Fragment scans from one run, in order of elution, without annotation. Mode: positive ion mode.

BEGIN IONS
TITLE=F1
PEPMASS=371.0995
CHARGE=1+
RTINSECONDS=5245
285.0085 100
355.0685 53
195.0350 17
266.9976 17
104.9920 6
149.0447 4
111.0439 4
116.9675 4
268.9760 4
299.0609 4
281.0512 4
106.0859 4
129.0540 3
339.0386 3
123.0417 2
211.0943 2
209.0777 2
133.0853 2
167.0546 2
101.0597 1
109.1003 1
283.1143 1
END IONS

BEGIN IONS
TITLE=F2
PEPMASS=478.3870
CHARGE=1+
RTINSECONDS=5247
460.3488 100
461.2831 52
393.1130 24
433.5286 16
417.6804 14
404.2163 13
391.2126 13
420.3225 11
462.5221 10
418.4716 10
376.9453 10
469.3539 9
396.0551 9
393.9311 8
448.1664 8
451.1206 8
370.1726 8
390.3496 7
371.9748 7
436.3822 6
319.1400 6
283.0916 6
END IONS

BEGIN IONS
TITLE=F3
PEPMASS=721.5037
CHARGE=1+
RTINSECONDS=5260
661.3972 100
703.5658 89
623.5461 87
589.4475 64
704.5925 49
580.6313 45
606.7185 44
702.7478 42
677.3446 42
647.5693 30
595.4096 30
184.0254 26
636.3077 23
617.3523 21
574.8475 20
690.3386 20
395.2347 19
463.2689 19
712.5256 19
676.4557 18
591.1262 18
694.3895 17
END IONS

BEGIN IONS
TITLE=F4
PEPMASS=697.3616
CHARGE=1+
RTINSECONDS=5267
599.5001 100
311.2851 19
577.6461 15
680.4387 13
323.3303 11
678.6659 7
679.5443 7
637.3487 6
573.6320 5
639.4092 4
339.9781 4
305.2726 3
634.5183 3
593.3340 3
533.2634 2
623.3517 2
609.5645 2
661.3069 2
328.2645 2
612.5970 2
465.1814 2
386.3049 1
END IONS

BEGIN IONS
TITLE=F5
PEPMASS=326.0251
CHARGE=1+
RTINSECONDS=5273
266.9886 100
266.0046 41
224.9779 30
223.9773 5
233.0353 2
222.9924 2
284.9989 1
284.0144 1
248.9727 1
END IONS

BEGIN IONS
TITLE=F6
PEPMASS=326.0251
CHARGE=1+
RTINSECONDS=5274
265.9178 100
266.9932 37
308.1868 31
309.2147 17
237.1184 11
307.1810 7
210.2003 6
269.0732 5
279.1053 4
263.1505 4
289.2567 4
268.0370 4
80.9847 4
244.1652 3
209.2313 3
194.0531 3
240.9683 3
284.2163 3
276.1276 3
222.9889 3
177.1856 3
212.0035 2
END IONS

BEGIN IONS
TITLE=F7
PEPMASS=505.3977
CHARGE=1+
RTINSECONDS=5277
487.4012 100
445.4486 23
469.4120 15
488.3930 14
447.2612 14
417.2956 11
459.3833 10
496.6993 9
461.4226 8
431.2410 8
421.0662 7
478.4030 7
489.2025 7
391.2711 7
269.0930 7
423.0916 6
405.2448 6
463.1463 6
409.3613 6
388.2679 6
443.4313 6
351.3486 6
END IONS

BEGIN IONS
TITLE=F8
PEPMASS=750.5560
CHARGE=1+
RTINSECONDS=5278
390.3374 100
609.5275 55
707.5327 53
732.6390 45
652.7006 44
364.2502 44
365.2215 26
361.2065 25
690.4395 22
706.6285 19
366.2389 15
733.5203 15
692.0914 14
689.6116 14
731.6760 13
387.2902 9
665.3560 9
379.1502 8
702.4797 8
705.6398 8
618.8658 8
412.3111 8
END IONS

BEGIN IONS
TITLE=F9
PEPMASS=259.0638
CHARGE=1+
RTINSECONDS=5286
241.0932 100
216.9555 59
213.0556 58
242.0778 55
199.1686 46
231.2302 36
175.1008 29
169.0352 22
174.1824 21
157.1165 20
203.2278 17
216.1114 17
201.0433 17
163.1822 15
207.0056 14
90.0808 13
138.9973 13
185.0462 13
227.1162 11
122.9969 11
135.0784 10
131.0721 8
END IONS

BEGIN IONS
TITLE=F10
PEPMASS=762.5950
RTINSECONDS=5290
184.0053 100
745.5614 18
621.5499 13
663.5055 13
577.5234 12
185.0207 11
744.5701 10
719.4806 8
378.2117 5
506.0892 4
185.9934 3
702.5980 3
283.0785 3
607.4795 3
704.4663 3
505.2412 2
622.3811 2
703.3569 2
720.2892 2
718.3683 2
680.4481 2
677.4763 2
END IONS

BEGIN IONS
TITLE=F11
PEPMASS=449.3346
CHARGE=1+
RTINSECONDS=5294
431.4577 100
391.2490 52
389.3008 42
291.1821 29
390.2160 27
289.1129 25
367.1287 23
290.1872 22
141.1024 22
142.1576 19
309.2820 14
432.3524 13
405.4432 12
433.4558 12
333.3330 12
361.3715 11
343.1118 9
230.1201 8
403.4809 8
249.2674 8
408.2830 8
335.1244 8
END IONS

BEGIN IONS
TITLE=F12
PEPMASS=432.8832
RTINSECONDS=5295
320.8470 100
322.8876 73
318.8808 18
210.9355 9
415.2652 7
208.8695 6
269.0525 5
414.3860 2
321.8024 2
212.9247 1
END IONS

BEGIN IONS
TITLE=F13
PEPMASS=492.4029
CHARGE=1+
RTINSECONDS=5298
447.4185 100
474.3527 30
475.3551 17
432.3450 12
446.6987 11
270.2888 11
434.3245 10
407.2940 8
410.1547 5
436.2523 5
404.3471 5
484.0023 4
433.2553 4
360.1471 4
376.1438 3
392.7911 3
456.2548 3
223.9348 3
293.1996 3
335.0570 3
450.1091 3
408.8911 2
END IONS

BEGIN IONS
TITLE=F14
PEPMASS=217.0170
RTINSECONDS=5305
199.0320 100
157.0982 65
173.0583 63
155.0405 41
175.0532 29
147.0571 26
115.1560 10
59.0580 9
171.0855 9
202.0000 8
185.0892 7
129.1743 7
109.1009 6
81.0267 6
133.0919 5
110.9895 4
157.8988 4
181.8738 3
181.0675 3
130.0623 3
159.9686 3
87.9621 2
END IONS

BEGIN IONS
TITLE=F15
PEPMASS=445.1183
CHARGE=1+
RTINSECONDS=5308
429.0844 100
427.3634 59
313.2742 36
387.2509 34
385.2513 31
426.4249 25
371.2053 25
327.2313 17
311.2295 15
383.2737 14
413.4856 14
345.2102 13
341.1147 12
428.2364 12
401.3018 11
299.0505 11
333.0549 10
283.1477 9
269.0959 9
347.4286 9
312.3116 9
183.0719 8
END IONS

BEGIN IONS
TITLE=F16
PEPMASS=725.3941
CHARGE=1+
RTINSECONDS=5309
627.5512 100
681.5060 13
605.6121 12
708.4189 11
707.5342 10
351.3460 8
364.2852 8
706.6862 7
665.3781 7
682.4751 5
361.3136 3
637.5266 3
553.5057 3
340.0214 2
365.3116 2
679.6510 2
640.2081 2
556.4619 2
618.9520 2
659.4058 2
535.5355 2
600.4923 2
END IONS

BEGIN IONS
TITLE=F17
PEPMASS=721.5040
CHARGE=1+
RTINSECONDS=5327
661.4370 100
703.8112 95
702.9779 92
636.0818 65
623.6443 60
663.3464 51
704.6326 50
580.5426 46
575.6202 38
463.2723 34
184.0203 33
578.5179 32
633.5698 32
647.4683 31
662.5277 30
595.4467 29
295.0762 27
631.5667 27
615.3058 25
475.4408 25
313.1412 25
625.2860 24
END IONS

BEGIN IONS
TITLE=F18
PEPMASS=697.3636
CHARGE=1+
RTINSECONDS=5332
599.5612 100
311.2553 16
577.6693 14
680.4252 9
323.3698 9
678.8326 6
609.5185 6
679.5522 6
639.2000 5
637.4982 4
653.2352 4
675.2288 4
600.6012 4
615.6970 3
669.4595 3
573.6870 2
465.1894 2
417.3156 2
507.4418 2
636.7571 2
608.4360 2
661.6891 2
END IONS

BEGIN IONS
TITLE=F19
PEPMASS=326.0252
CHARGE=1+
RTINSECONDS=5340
266.9887 100
266.0047 41
224.9780 31
223.9770 4
233.0355 2
284.9999 2
222.9927 1
153.0697 1
END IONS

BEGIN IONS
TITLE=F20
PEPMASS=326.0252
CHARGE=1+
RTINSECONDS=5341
265.9052 100
308.1832 49
267.0293 35
309.1915 19
307.3160 16
284.2688 10
282.1545 8
226.0352 6
165.9651 6
254.0635 6
194.1121 5
269.2905 5
298.1796 5
184.0308 5
268.1927 5
244.1003 5
123.0168 4
183.0710 4
191.1609 4
251.0337 3
208.0986 3
147.0141 3
END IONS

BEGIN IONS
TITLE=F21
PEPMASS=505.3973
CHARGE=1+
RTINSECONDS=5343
487.3217 100
488.3530 34
445.3739 31
417.3587 27
469.2846 19
496.9193 16
447.2707 16
419.7740 14
443.4712 13
429.4106 13
391.3342 9
444.6577 9
420.8756 9
371.2559 9
489.1313 8
357.1041 8
431.3566 8
297.2061 8
400.1472 8
416.1805 7
237.0145 7
361.8604 7
END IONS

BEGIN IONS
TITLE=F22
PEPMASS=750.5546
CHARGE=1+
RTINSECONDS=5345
390.2867 100
609.4735 83
732.4829 57
707.5939 57
364.2258 38
652.5402 25
366.3108 23
361.2684 21
365.2329 16
690.4319 15
741.4646 14
627.6444 14
733.5378 13
651.6218 12
692.4351 12
665.3469 11
705.7728 11
689.7632 10
387.1875 9
662.9283 8
706.7125 8
392.2293 8
END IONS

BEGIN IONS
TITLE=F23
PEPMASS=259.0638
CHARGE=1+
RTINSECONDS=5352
213.1693 100
241.1677 93
156.9950 47
242.0616 41
199.1393 25
217.0072 21
185.1357 18
200.1783 18
223.1867 13
163.0153 11
230.9301 11
171.1664 10
200.9325 10
177.0588 9
175.2038 7
189.1354 6
212.2620 6
230.2614 6
121.0622 6
174.1069 6
202.9481 6
90.0043 6
END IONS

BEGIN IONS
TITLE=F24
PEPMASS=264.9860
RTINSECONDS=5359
247.1743 100
149.1531 13
177.0874 11
163.2000 8
137.1252 7
151.1828 6
247.8248 6
125.1057 6
169.1026 5
246.2364 5
135.0903 5
121.1212 5
81.0518 5
123.1269 5
189.2295 4
155.1223 4
205.0807 4
237.2147 4
179.0549 3
129.1385 3
111.0912 3
165.0109 2
END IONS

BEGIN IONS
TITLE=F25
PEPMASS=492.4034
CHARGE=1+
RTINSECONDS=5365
447.3549 100
474.3539 36
475.2786 23
270.2872 18
410.8287 7
432.3508 7
407.0886 7
434.2910 6
446.3404 6
431.3745 4
404.2979 3
448.5198 3
394.4195 2
325.3085 2
269.1141 2
433.3151 2
375.4138 2
483.8098 2
306.3249 2
360.4034 2
400.2957 2
419.2689 2
END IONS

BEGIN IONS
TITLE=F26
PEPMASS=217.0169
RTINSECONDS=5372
199.0742 100
157.1535 83
155.0640 53
173.1453 31
157.9880 25
197.8051 20
159.0878 13
200.1297 13
171.1901 11
91.1273 10
175.1952 10
114.8757 8
105.0650 8
189.0791 7
111.1277 6
87.0182 4
133.0193 4
139.1838 4
129.1369 3
END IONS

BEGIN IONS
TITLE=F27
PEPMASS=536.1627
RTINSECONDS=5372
299.0609 100
281.0504 90
415.0353 63
149.0444 57
359.0276 13
167.0552 12
221.0840 12
344.9743 11
341.0169 11
223.0635 10
503.1061 6
239.0938 6
476.8706 5
326.9639 4
297.0835 3
147.0644 2
207.9655 2
406.8303 2
355.0663 2
284.2156 2
330.9276 2
215.8359 1
END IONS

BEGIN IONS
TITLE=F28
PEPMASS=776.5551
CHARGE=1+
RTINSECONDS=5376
392.3608 100
385.2356 31
758.5862 29
733.6024 22
678.7063 10
759.4447 10
736.9498 7
741.5895 6
491.4545 6
386.6612 6
624.5398 5
718.7427 5
732.7034 5
691.7876 5
673.2075 5
525.6045 5
354.2516 4
635.5920 4
465.2726 4
613.5907 4
608.6973 4
481.5497 4
END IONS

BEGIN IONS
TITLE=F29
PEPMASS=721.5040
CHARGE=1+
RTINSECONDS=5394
623.5865 100
661.5599 59
703.1434 37
184.0378 30
703.8612 26
636.1772 25
660.8014 24
457.4302 23
704.8207 23
533.5382 16
481.3549 15
606.6852 15
493.5051 14
595.4432 14
639.1708 14
580.6504 14
451.2173 13
589.8369 12
313.1189 12
619.4607 12
479.3289 12
435.4215 11
END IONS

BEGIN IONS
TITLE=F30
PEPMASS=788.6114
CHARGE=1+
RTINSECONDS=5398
183.9934 100
647.4395 38
745.5472 36
770.6432 29
649.4628 7
714.9446 6
560.4464 4
484.3158 4
726.6659 4
392.3620 4
658.5475 4
771.5442 4
665.5187 4
369.0749 4
428.1945 3
728.2887 3
501.3503 3
742.9329 3
713.6011 3
524.4456 3
729.2000 3
550.4641 3
END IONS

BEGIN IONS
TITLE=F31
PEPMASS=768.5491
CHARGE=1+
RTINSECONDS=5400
627.6090 100
709.4856 30
725.5935 24
750.7697 17
751.4183 13
485.2407 13
670.5900 7
663.4539 5
711.5685 5
635.6698 4
645.8461 4
406.0616 4
487.3029 4
694.0642 4
500.6528 3
624.1109 3
427.1036 3
706.9235 3
508.4713 3
385.3414 3
683.3112 3
441.2715 3
END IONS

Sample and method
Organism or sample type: Mus musculus
Acquired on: LTQ Orbitrap Velos
This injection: treatment: mock (PBS); time: 2 days; extract: MPLEx chloroform/methanol, lipid phase; method: LC-MS/MS lipidomics, positive mode, C18 150 mm; strain: C57BL/6J; material: brain cortex
Study: Mouse cortex lipidome response to West Nile Virus
